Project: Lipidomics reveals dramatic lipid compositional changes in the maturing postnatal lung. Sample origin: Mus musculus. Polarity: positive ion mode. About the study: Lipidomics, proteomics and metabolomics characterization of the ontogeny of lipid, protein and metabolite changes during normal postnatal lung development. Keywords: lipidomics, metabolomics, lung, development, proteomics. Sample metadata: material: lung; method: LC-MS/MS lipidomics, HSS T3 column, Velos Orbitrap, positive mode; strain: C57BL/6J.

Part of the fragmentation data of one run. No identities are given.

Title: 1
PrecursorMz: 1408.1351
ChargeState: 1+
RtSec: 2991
mz: [686.5869, 703.5856, 704.5929, 705.5756, 718.5562, 886.6853, 887.6610, 888.6140, 889.2177]
intensity: [30, 532, 999, 562, 39, 266, 663, 429, 20]

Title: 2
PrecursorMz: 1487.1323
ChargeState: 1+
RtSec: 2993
mz: [703.5864, 704.5840, 705.5726, 731.5908, 756.5814, 757.5870, 781.5801, 782.5930, 783.5850, 784.5794, 797.5826, 965.6321, 966.6542, 967.6234]
intensity: [261, 516, 303, 67, 65, 61, 74, 487, 868, 524, 96, 456, 999, 699]

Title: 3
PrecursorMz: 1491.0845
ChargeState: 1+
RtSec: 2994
mz: [703.6473, 704.6460, 712.6727, 735.6342, 756.4263, 780.6624, 788.7294, 789.5972, 802.7754, 971.5294, 972.7281, 1140.8021, 1433.4360, 1474.0294]
intensity: [552, 857, 200, 312, 198, 211, 996, 999, 143, 484, 896, 128, 177, 160]

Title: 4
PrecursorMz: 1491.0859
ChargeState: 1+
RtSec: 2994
mz: [703.7030, 704.7836, 706.6215, 731.5024, 734.6507, 735.7548, 756.7148, 782.6883, 785.6929, 786.4031, 787.6307, 788.5747, 970.6244, 971.6509]
intensity: [492, 107, 62, 94, 98, 103, 129, 63, 120, 66, 201, 999, 209, 940]

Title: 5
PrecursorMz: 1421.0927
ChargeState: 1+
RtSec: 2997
mz: [685.5300, 703.5641, 704.6698, 717.6707, 718.5413, 732.6144, 886.5433, 901.6385, 902.6183, 1362.1052]
intensity: [24, 606, 35, 80, 716, 83, 24, 999, 25, 28]

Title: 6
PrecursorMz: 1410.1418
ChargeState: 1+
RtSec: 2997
mz: [687.9281, 703.6160, 704.6520, 705.6420, 706.6259, 707.5901, 719.5573, 720.6925, 721.5793, 886.8087, 887.6729, 888.6790, 889.6853, 890.6190]
intensity: [41, 506, 999, 854, 964, 451, 50, 78, 45, 48, 216, 712, 860, 621]

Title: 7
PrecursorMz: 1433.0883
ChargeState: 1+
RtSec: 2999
mz: [685.6495, 703.5762, 704.6347, 717.6199, 730.5236, 731.5481, 744.6226, 745.6522, 913.5869, 914.6030, 915.5157, 1375.1667]
intensity: [25, 480, 485, 36, 718, 681, 76, 83, 748, 999, 23, 29]

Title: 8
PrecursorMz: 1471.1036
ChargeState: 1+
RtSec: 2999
mz: [703.5976, 717.6786, 768.5222, 769.2778, 782.6736, 951.6191]
intensity: [489, 32, 814, 37, 96, 999]

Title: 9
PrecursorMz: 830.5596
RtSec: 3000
mz: [184.0259, 645.5883, 647.5928, 674.5746, 770.5463, 771.5317, 812.5732]
intensity: [999, 61, 43, 32, 26, 131, 316]

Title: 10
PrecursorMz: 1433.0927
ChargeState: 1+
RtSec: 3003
mz: [685.6772, 703.5832, 717.6541, 729.7146, 730.5580, 731.2847, 744.5928, 913.6079]
intensity: [21, 584, 40, 24, 819, 31, 78, 999]

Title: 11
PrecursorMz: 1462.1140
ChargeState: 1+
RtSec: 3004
mz: [704.5901, 705.6750, 706.5496, 720.5590, 756.5741, 757.5416, 758.5496, 759.5585, 770.5257, 939.6616, 940.5837, 941.6978, 942.6333, 1403.0260]
intensity: [106, 107, 798, 130, 999, 172, 184, 76, 131, 87, 128, 196, 141, 58]

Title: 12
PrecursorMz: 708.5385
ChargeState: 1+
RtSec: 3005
mz: [124.9990, 184.0720, 185.0755, 186.0762]
intensity: [30, 999, 262, 115]

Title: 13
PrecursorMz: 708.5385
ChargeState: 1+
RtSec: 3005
mz: [184.0131, 185.0205, 185.9729]
intensity: [999, 279, 108]

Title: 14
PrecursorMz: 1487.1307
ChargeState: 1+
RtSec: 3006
mz: [705.9515, 706.5941, 707.5698, 720.6393, 721.6596, 782.6027, 783.5985, 784.6298, 796.6268, 797.6118, 890.6404, 965.7847, 966.6549, 1430.0659]
intensity: [47, 672, 629, 84, 104, 853, 999, 41, 113, 151, 31, 47, 62, 64]

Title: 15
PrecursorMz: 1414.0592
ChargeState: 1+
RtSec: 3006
mz: [705.9756, 706.6422, 707.5966, 708.5463, 720.6235, 721.5850, 722.5864, 889.6068, 890.6180, 891.6085, 1355.0206]
intensity: [26, 564, 999, 546, 74, 129, 78, 27, 60, 48, 47]

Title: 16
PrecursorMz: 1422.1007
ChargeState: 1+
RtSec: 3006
mz: [703.5533, 704.6048, 705.6903, 706.5477, 707.6251, 717.5398, 718.6060, 719.5321, 720.6217, 901.6320, 902.6761, 903.6721, 1069.8124, 1070.9988]
intensity: [476, 956, 350, 249, 343, 475, 523, 908, 760, 190, 999, 787, 583, 171]

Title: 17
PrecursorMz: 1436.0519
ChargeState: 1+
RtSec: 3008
mz: [706.5275, 707.4901, 720.5406, 729.5741, 730.5409, 731.5277, 744.5624, 889.7008, 913.6151, 915.6504, 1376.9645]
intensity: [948, 21, 141, 28, 999, 32, 143, 54, 37, 21, 49]

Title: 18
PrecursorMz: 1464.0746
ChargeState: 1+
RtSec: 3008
mz: [706.6719, 707.5739, 708.6587, 720.6196, 721.6741, 722.6246, 756.5912, 757.5623, 758.5525, 770.5746, 771.6135, 772.6547, 940.7528, 1405.0677]
intensity: [571, 825, 443, 90, 135, 94, 551, 999, 648, 77, 130, 120, 60, 99]

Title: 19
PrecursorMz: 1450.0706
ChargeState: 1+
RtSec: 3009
mz: [706.5620, 720.5789, 744.5719, 745.5367, 758.5934, 889.6422, 927.6091, 1391.1267]
intensity: [872, 144, 999, 27, 141, 50, 57, 56]

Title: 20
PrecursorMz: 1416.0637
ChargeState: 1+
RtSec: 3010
mz: [124.9992, 184.0721, 185.0756, 186.0763]
intensity: [38, 999, 226, 137]

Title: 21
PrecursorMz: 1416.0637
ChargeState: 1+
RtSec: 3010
mz: [706.5798, 707.6055, 708.5853, 709.5678, 710.5507, 720.5654, 721.5665, 722.5709, 723.6166, 724.6552, 891.6431, 892.6379, 893.6747, 1356.9042]
intensity: [251, 721, 999, 742, 287, 39, 106, 147, 110, 39, 53, 62, 24, 89]

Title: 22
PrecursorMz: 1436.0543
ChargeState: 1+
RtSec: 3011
mz: [706.5811, 707.5654, 708.5963, 720.5689, 721.5726, 722.6023, 730.5566, 731.5803, 732.5612, 744.6537, 745.6545, 746.6729, 890.6121, 1379.1118]
intensity: [637, 982, 505, 79, 142, 77, 605, 999, 666, 53, 94, 74, 60, 123]

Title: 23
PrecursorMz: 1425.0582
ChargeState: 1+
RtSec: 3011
mz: [706.6033, 707.5689, 708.5542, 718.5967, 719.6056, 720.5674, 721.6365, 722.7974, 734.6071, 889.6567, 890.7161, 903.7008, 1072.8403, 1367.0819]
intensity: [452, 423, 210, 277, 413, 999, 76, 46, 88, 49, 54, 47, 41, 66]

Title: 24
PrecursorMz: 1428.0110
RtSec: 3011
mz: [706.5480, 707.5554, 708.5672, 709.5684, 719.8064, 720.5864, 721.5479, 722.5657, 725.7669, 736.5823, 889.8989, 1076.1646, 1076.8521, 1368.9949]
intensity: [747, 206, 140, 71, 73, 295, 337, 999, 90, 76, 78, 61, 66, 89]

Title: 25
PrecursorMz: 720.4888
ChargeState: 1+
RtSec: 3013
mz: [166.0070, 184.0500, 185.0702, 186.0179, 198.0295, 238.2620, 336.1468, 385.2889, 536.5979, 537.5443, 660.8922, 661.5486, 702.4872]
intensity: [21, 458, 35, 48, 454, 48, 999, 582, 32, 43, 30, 93, 235]

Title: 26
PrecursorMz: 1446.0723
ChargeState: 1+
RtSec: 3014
mz: [706.6252, 707.5957, 720.6062, 739.7698, 740.5490, 741.4437, 754.6091, 871.6077, 889.6628, 923.6324, 1387.1182]
intensity: [494, 49, 136, 76, 999, 47, 123, 26, 68, 37, 41]

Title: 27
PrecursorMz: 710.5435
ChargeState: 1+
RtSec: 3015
mz: [124.9989, 184.0720, 185.0755, 186.0762, 187.0799, 188.0805]
intensity: [28, 999, 456, 515, 132, 27]

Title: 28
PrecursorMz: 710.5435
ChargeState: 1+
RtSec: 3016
mz: [184.0200, 185.0174, 185.9981, 187.0151, 188.0875]
intensity: [999, 543, 623, 181, 28]

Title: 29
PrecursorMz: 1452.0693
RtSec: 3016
mz: [706.6404, 707.6289, 708.6528, 720.7741, 722.6592, 744.6829, 745.6476, 746.6155, 758.5826, 759.6482, 760.5590, 890.9178, 928.6337, 1392.9923]
intensity: [707, 936, 363, 65, 110, 670, 999, 417, 171, 250, 106, 163, 57, 325]

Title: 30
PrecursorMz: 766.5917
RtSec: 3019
mz: [183.9931, 185.0070, 186.0471, 496.3516, 597.4880, 598.6230, 623.4825, 624.5586, 625.5195, 707.5309, 708.5681, 734.5480, 748.5946]
intensity: [611, 69, 20, 31, 999, 33, 49, 63, 712, 109, 426, 23, 290]

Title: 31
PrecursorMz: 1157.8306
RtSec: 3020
mz: [452.3177, 453.1828, 466.3048, 635.4950, 706.5453, 707.5250, 720.5380, 889.5883, 1098.7200]
intensity: [749, 23, 62, 31, 999, 46, 178, 25, 44]

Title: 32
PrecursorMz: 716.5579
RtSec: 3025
mz: [184.0360, 394.3937, 447.4473, 478.3578, 506.3857, 575.5696, 686.0634]
intensity: [999, 39, 57, 33, 52, 131, 126]

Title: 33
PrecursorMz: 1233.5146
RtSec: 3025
mz: [510.2506, 526.1868, 528.4345, 706.6663, 707.5232, 708.4645, 710.2550, 782.5447, 811.4484, 921.7216, 940.5529, 941.9346, 942.8223, 1215.8246]
intensity: [84, 271, 131, 257, 137, 300, 97, 73, 170, 115, 157, 380, 999, 151]

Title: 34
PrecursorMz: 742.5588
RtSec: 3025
mz: [184.0720, 185.0757, 186.0762, 742.5579]
intensity: [999, 229, 104, 36]

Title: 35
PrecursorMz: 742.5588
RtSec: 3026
mz: [184.0411, 185.0073, 186.0542, 403.3207, 455.7375, 505.2253, 573.4858, 597.5732, 601.5367, 606.6619, 615.1045, 619.6856, 683.5083, 699.5623]
intensity: [999, 286, 144, 35, 22, 31, 31, 35, 126, 75, 37, 24, 63, 318]

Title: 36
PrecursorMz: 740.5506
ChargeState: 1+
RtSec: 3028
mz: [184.0866, 597.6439, 598.3872, 599.5267]
intensity: [999, 24, 60, 215]

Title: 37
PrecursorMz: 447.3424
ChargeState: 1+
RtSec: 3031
mz: [85.1217, 141.0722, 148.9749, 288.3565, 289.1216, 307.1310, 429.4707, 431.1542]
intensity: [166, 778, 62, 116, 999, 310, 123, 95]

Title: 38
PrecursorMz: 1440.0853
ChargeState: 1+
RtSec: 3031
mz: [489.9725, 706.5624, 707.4756, 721.6881, 733.2725, 733.9092, 734.6572, 748.5695, 916.6826, 917.7039, 1014.9235, 1086.2355, 1086.8979, 1381.0123]
intensity: [60, 649, 220, 51, 97, 66, 999, 91, 44, 114, 53, 196, 68, 205]

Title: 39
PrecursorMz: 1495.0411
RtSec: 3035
mz: [706.4929, 707.5951, 720.6082, 721.5986, 756.6722, 787.7836, 788.6193, 789.5660, 802.7230, 803.5944, 890.6265, 972.7737, 1420.9496, 1436.0679]
intensity: [847, 519, 106, 110, 65, 130, 999, 965, 72, 175, 68, 92, 65, 134]

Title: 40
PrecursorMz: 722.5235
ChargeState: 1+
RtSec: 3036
mz: [183.9629, 185.0321, 198.0997, 386.2643, 387.0680, 450.3434, 540.5730, 582.6023, 595.7736, 610.0821, 663.4382, 664.4858, 679.4856, 693.5814]
intensity: [999, 124, 88, 110, 134, 93, 250, 352, 123, 262, 135, 295, 140, 149]

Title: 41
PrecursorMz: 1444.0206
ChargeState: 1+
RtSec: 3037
mz: [706.5507, 720.6387, 735.6510, 736.5939, 738.4861, 752.6287, 889.8156, 921.6858, 1090.6299, 1091.2731, 1341.9788, 1384.1553, 1397.9755, 1426.0914]
intensity: [999, 183, 42, 50, 909, 99, 70, 50, 62, 46, 50, 57, 96, 121]

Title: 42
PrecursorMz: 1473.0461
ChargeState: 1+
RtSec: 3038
mz: [667.2321, 707.4960, 708.7083, 716.5371, 721.7679, 722.7207, 735.6174, 758.0137, 765.6207, 766.5800, 767.6096, 780.5804, 1118.9590, 1289.2357]
intensity: [96, 999, 195, 133, 108, 116, 130, 101, 424, 919, 415, 148, 147, 122]

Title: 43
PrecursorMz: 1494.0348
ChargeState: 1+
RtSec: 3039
mz: [706.5320, 707.6373, 708.5895, 720.6298, 785.6115, 786.6260, 787.5723, 788.6599, 802.6627, 890.5192, 971.7566, 1420.0957, 1435.2103, 1476.1775]
intensity: [612, 76, 116, 83, 33, 92, 92, 999, 83, 32, 38, 61, 45, 32]

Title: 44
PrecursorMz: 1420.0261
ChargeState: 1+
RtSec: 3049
mz: [706.5378, 708.6665, 709.7051, 710.7618, 711.7806, 714.6270, 717.7614, 720.5943, 728.7052, 817.6134, 838.5232, 889.5977, 900.6187, 1164.0726]
intensity: [552, 38, 50, 40, 54, 999, 69, 181, 58, 47, 35, 95, 74, 60]

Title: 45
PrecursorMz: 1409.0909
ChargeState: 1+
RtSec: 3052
mz: [685.5985, 702.9925, 703.6160, 706.5342, 707.5804, 717.6609, 720.5283, 830.5109, 889.5875, 890.5332, 1350.1423]
intensity: [22, 33, 594, 776, 23, 31, 89, 22, 999, 20, 20]

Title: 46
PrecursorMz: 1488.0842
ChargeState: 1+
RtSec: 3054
mz: [706.5416, 707.5000, 708.6279, 720.6205, 780.6048, 781.6308, 782.5575, 796.5912, 889.6451, 965.7189, 1429.0770]
intensity: [835, 37, 23, 95, 36, 57, 999, 136, 45, 66, 42]

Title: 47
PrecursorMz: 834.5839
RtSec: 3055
mz: [184.0123, 185.0108, 186.0491, 627.6469, 649.5731, 747.6447]
intensity: [999, 248, 75, 25, 132, 28]

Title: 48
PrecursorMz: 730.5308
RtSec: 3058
mz: [184.0005, 547.4023, 670.4995, 671.4501]
intensity: [999, 82, 106, 701]

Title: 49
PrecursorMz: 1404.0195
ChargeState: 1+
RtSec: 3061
mz: [507.5119, 681.3988, 706.7980, 707.5201, 708.6753, 739.6919, 804.4615, 830.6674, 831.7727, 936.8253, 939.6353, 1131.9764, 1185.9570, 1386.0812]
intensity: [76, 59, 576, 999, 563, 71, 43, 87, 77, 130, 48, 53, 51, 61]

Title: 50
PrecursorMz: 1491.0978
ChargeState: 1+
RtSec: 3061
mz: [706.5506, 707.5551, 708.5273, 709.6295, 720.6139, 721.6058, 722.6420, 782.5685, 783.6115, 784.5748, 785.6282, 797.6433, 798.6865, 1431.9604]
intensity: [352, 783, 646, 206, 74, 79, 92, 333, 749, 999, 435, 85, 130, 126]

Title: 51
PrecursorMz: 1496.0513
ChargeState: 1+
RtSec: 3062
mz: [706.6301, 707.5471, 717.9264, 730.6549, 757.6808, 788.7278, 789.6005, 790.5791, 791.7120, 794.6736, 804.7875, 805.5857, 977.7271, 1437.9697]
intensity: [483, 433, 127, 84, 87, 91, 121, 999, 751, 230, 226, 91, 372, 133]

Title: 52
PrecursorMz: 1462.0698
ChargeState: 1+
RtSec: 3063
mz: [706.5635, 707.5348, 720.5759, 721.6201, 730.5483, 731.5387, 732.5947, 733.6002, 756.5913, 757.5764, 770.6099, 771.5693, 1109.7444, 1404.0360]
intensity: [747, 681, 115, 90, 70, 54, 53, 61, 921, 999, 129, 115, 61, 129]

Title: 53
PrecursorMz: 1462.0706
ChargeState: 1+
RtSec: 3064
mz: [706.5623, 720.5593, 729.5714, 730.5647, 732.5791, 733.6655, 755.6311, 756.5990, 770.5845, 889.6731, 915.5582, 916.6919, 939.6600, 1402.9967]
intensity: [836, 128, 51, 72, 83, 32, 34, 999, 135, 66, 36, 59, 68, 65]

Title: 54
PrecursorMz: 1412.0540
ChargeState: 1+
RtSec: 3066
mz: [706.5702, 707.5560, 708.3996, 720.5602, 721.5719, 889.6432, 890.6985, 1353.9653]
intensity: [889, 999, 22, 142, 162, 30, 58, 52]

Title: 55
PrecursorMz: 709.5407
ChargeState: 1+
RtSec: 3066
mz: [124.9991, 184.0720, 185.0755, 186.0762, 187.0798]
intensity: [36, 999, 379, 308, 38]

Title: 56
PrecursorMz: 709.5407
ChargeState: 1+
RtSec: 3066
mz: [184.0030, 184.9970, 186.0040, 186.9819]
intensity: [999, 470, 400, 46]

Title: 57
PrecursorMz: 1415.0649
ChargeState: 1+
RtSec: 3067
mz: [706.5916, 707.5944, 708.6016, 709.5552, 720.6881, 721.6897, 722.6368, 723.5848, 890.7284, 891.6617, 892.6903, 1356.0304]
intensity: [470, 999, 992, 465, 49, 146, 170, 54, 47, 70, 47, 81]

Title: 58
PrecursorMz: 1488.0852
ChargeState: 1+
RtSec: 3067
mz: [706.5549, 707.5735, 708.5966, 720.6608, 721.6520, 732.5415, 756.5620, 757.6144, 758.6678, 782.5881, 783.5929, 784.6016, 797.6725, 1431.0015]
intensity: [439, 766, 405, 102, 123, 109, 80, 98, 119, 508, 999, 743, 121, 139]

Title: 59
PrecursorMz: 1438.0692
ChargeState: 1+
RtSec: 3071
mz: [706.5289, 720.5890, 732.5483, 746.5889, 889.5872, 915.6115, 1379.0553]
intensity: [843, 115, 999, 124, 54, 54, 47]

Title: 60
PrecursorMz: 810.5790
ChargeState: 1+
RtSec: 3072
mz: [184.0417, 184.9994, 186.0003, 187.0387, 792.6307]
intensity: [999, 278, 184, 33, 52]

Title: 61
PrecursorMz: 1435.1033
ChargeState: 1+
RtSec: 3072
mz: [685.6439, 703.5894, 706.5255, 717.7347, 720.6664, 728.5474, 729.6821, 732.5423, 746.6444, 830.6401, 889.6010, 915.6154, 1376.0764]
intensity: [26, 586, 753, 35, 70, 21, 650, 796, 96, 23, 892, 999, 32]

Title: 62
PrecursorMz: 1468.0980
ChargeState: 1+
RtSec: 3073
mz: [98.9835, 124.9989, 184.0720, 185.0756, 186.0762]
intensity: [23, 48, 999, 206, 102]

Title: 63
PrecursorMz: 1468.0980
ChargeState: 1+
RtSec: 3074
mz: [732.5731, 733.5582, 734.5806, 735.5668, 736.5590, 746.6815, 747.5996, 748.6257, 749.6118, 750.5881, 916.9060, 917.6545, 918.6888, 1408.9377]
intensity: [242, 726, 999, 660, 215, 32, 80, 121, 116, 31, 33, 39, 49, 99]

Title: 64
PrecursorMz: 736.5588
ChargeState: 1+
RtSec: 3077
mz: [124.9993, 184.0719, 185.0755, 186.0762, 187.0799]
intensity: [43, 999, 435, 450, 111]

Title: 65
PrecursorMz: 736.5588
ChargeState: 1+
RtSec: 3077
mz: [184.0126, 185.0081, 185.9728, 186.9478]
intensity: [999, 459, 479, 174]

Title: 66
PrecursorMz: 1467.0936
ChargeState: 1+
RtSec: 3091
mz: [732.6006, 733.5825, 734.5747, 735.5308, 736.1616, 746.6370, 747.6140, 748.6045, 749.5795, 916.6932, 917.6881, 918.7722, 1408.1870]
intensity: [457, 922, 999, 482, 31, 52, 143, 170, 73, 49, 65, 25, 81]

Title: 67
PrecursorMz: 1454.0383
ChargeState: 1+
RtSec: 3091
mz: [706.6384, 707.6304, 708.6293, 720.5248, 721.4554, 722.6318, 723.5963, 732.7795, 733.6818, 748.5301, 749.6108, 763.5083, 931.4767, 1396.0360]
intensity: [217, 431, 64, 95, 87, 231, 129, 91, 146, 999, 730, 113, 121, 261]

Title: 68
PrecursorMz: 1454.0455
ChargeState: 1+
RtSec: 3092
mz: [706.6261, 720.9336, 721.7166, 722.6519, 732.6631, 733.5767, 734.6613, 746.8768, 747.6954, 748.5006, 762.5745, 806.5415, 1201.8125, 1395.0428]
intensity: [756, 301, 275, 384, 467, 297, 136, 77, 250, 999, 94, 86, 82, 429]

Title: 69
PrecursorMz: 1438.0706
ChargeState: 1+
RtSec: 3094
mz: [706.5509, 707.5789, 708.5549, 721.5665, 722.6196, 732.5765, 733.5820, 734.6038, 746.6064, 747.5624, 748.5361, 916.7092, 917.6865, 1381.0934]
intensity: [554, 892, 531, 175, 73, 491, 999, 604, 61, 149, 77, 51, 78, 71]

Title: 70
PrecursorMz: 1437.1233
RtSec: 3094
mz: [703.6600, 704.7845, 705.6349, 719.6378, 732.5369, 733.5784, 734.5839, 746.5976, 747.6470, 888.5763, 914.3020, 915.6166, 916.5613, 917.6189]
intensity: [27, 68, 700, 42, 878, 91, 21, 88, 24, 27, 23, 999, 87, 32]

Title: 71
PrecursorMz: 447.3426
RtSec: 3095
mz: [85.0892, 99.0979, 141.1062, 149.0506, 289.0912, 307.1595, 429.3426, 431.0913]
intensity: [196, 165, 728, 71, 999, 360, 90, 162]

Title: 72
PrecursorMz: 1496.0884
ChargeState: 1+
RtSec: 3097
mz: [732.5817, 733.7478, 746.6858, 748.6859, 762.5681, 763.7144, 764.5790, 765.4341, 778.6356, 915.6670, 947.6924, 1436.9828]
intensity: [877, 28, 127, 182, 28, 44, 999, 29, 130, 62, 42, 87]

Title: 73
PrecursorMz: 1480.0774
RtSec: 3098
mz: [730.6771, 732.5722, 733.6189, 746.6127, 747.5768, 748.5670, 762.6647, 931.6912, 1421.0233]
intensity: [31, 473, 43, 93, 96, 999, 73, 31, 103]

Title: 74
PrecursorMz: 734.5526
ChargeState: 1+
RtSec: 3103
mz: [184.0508, 185.0559, 186.0259]
intensity: [999, 276, 114]

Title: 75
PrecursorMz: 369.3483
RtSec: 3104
mz: [135.1303, 147.0816, 149.0106, 161.1699, 229.2151, 233.1652, 243.1407, 257.2452, 259.2900, 273.2818, 280.9841, 281.9653, 287.3220, 351.3230]
intensity: [190, 320, 154, 140, 123, 215, 251, 141, 124, 134, 999, 155, 134, 124]

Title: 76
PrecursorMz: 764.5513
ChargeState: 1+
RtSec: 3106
mz: [184.0482, 480.3914, 510.4002, 524.3916, 579.6064, 623.5155, 705.5553, 746.5809]
intensity: [999, 33, 29, 64, 38, 298, 42, 123]

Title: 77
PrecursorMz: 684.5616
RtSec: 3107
mz: [184.0721, 252.2670, 253.2704, 254.2738, 257.2645, 264.2670, 265.2704, 266.2736, 282.2774, 283.2807, 284.2840, 504.5055, 506.5169, 522.5155]
intensity: [21, 108, 119, 33, 23, 916, 999, 379, 96, 97, 44, 24, 46, 35]

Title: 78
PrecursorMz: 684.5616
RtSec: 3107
mz: [264.2444, 265.2133, 266.2333, 429.0504, 445.3812, 492.5012, 502.5298, 503.5552, 504.5155, 505.5124, 506.5505, 520.5184, 521.5458, 522.5084]
intensity: [555, 615, 227, 47, 27, 36, 250, 537, 999, 92, 154, 68, 150, 303]

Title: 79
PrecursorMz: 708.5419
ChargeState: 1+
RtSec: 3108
mz: [124.9991, 184.0720, 185.0756, 186.0763]
intensity: [28, 999, 278, 141]

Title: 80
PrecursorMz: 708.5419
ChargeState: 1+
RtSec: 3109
mz: [184.0400, 185.0206, 186.0452]
intensity: [999, 373, 174]

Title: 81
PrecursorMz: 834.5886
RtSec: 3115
mz: [184.0399, 185.0258, 186.0462]
intensity: [999, 281, 109]

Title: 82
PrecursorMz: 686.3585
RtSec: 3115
mz: [184.0620, 207.1136, 266.2476, 313.2026, 355.1489, 386.2068, 429.1040, 430.1565, 431.1170, 446.4172, 504.5981, 562.5732, 643.6316, 669.3895]
intensity: [999, 113, 308, 203, 227, 168, 165, 153, 369, 178, 132, 616, 319, 246]

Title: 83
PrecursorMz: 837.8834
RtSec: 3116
mz: [184.0804, 208.0117, 456.4058, 554.3716, 651.5666, 652.6072, 653.5580, 654.5670, 739.6855, 740.5957, 750.7250, 778.6389, 819.5845, 820.5767]
intensity: [131, 24, 27, 29, 128, 999, 411, 24, 76, 84, 42, 76, 26, 74]

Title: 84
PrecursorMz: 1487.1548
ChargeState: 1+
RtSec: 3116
mz: [705.5525, 719.5892, 754.5760, 755.5281, 782.5548, 783.6112, 796.6448, 885.6633, 965.6097, 966.6101]
intensity: [547, 44, 51, 57, 999, 30, 96, 20, 919, 29]

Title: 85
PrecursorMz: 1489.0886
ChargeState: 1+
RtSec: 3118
mz: [705.7880, 706.5765, 707.5616, 720.6216, 721.6857, 782.5839, 783.6124, 784.5928, 796.6636, 797.6003, 965.6638, 966.6786, 967.7167, 1430.1003]
intensity: [136, 709, 567, 66, 61, 822, 999, 196, 72, 115, 96, 275, 186, 54]

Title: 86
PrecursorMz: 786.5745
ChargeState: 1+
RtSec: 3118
mz: [124.9991, 184.0721, 185.0757, 186.0763, 187.0798]
intensity: [56, 999, 392, 423, 93]

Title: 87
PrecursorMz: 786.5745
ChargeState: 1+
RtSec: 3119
mz: [184.0110, 184.9974, 186.0055, 186.9824]
intensity: [999, 440, 496, 123]

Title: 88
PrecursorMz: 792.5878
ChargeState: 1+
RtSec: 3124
mz: [166.0034, 183.9917, 506.4091, 605.5948, 606.6394, 607.6186, 623.5073, 651.6599, 774.5559]
intensity: [22, 999, 42, 60, 44, 244, 351, 78, 27]

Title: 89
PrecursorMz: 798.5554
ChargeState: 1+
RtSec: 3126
mz: [184.0853, 412.2354, 478.2298, 615.4913, 616.6040, 738.6998, 739.6147, 780.5509, 781.4539]
intensity: [794, 21, 21, 54, 21, 94, 277, 999, 27]

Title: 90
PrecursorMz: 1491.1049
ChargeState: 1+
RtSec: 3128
mz: [707.6190, 708.5128, 732.5485, 733.5387, 746.5438, 747.5450, 758.5887, 759.5677, 772.6589, 773.5614, 783.5824, 784.5587, 941.7913, 1432.0383]
intensity: [66, 67, 889, 876, 133, 132, 913, 999, 153, 105, 93, 125, 85, 129]

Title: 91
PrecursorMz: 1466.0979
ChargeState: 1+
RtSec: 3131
mz: [706.5432, 707.6327, 708.5420, 732.5547, 733.5587, 734.5452, 746.5670, 747.6375, 748.6072, 758.5876, 759.6868, 760.5853, 916.6906, 1406.8606]
intensity: [74, 134, 76, 576, 999, 519, 77, 186, 76, 69, 175, 133, 51, 84]
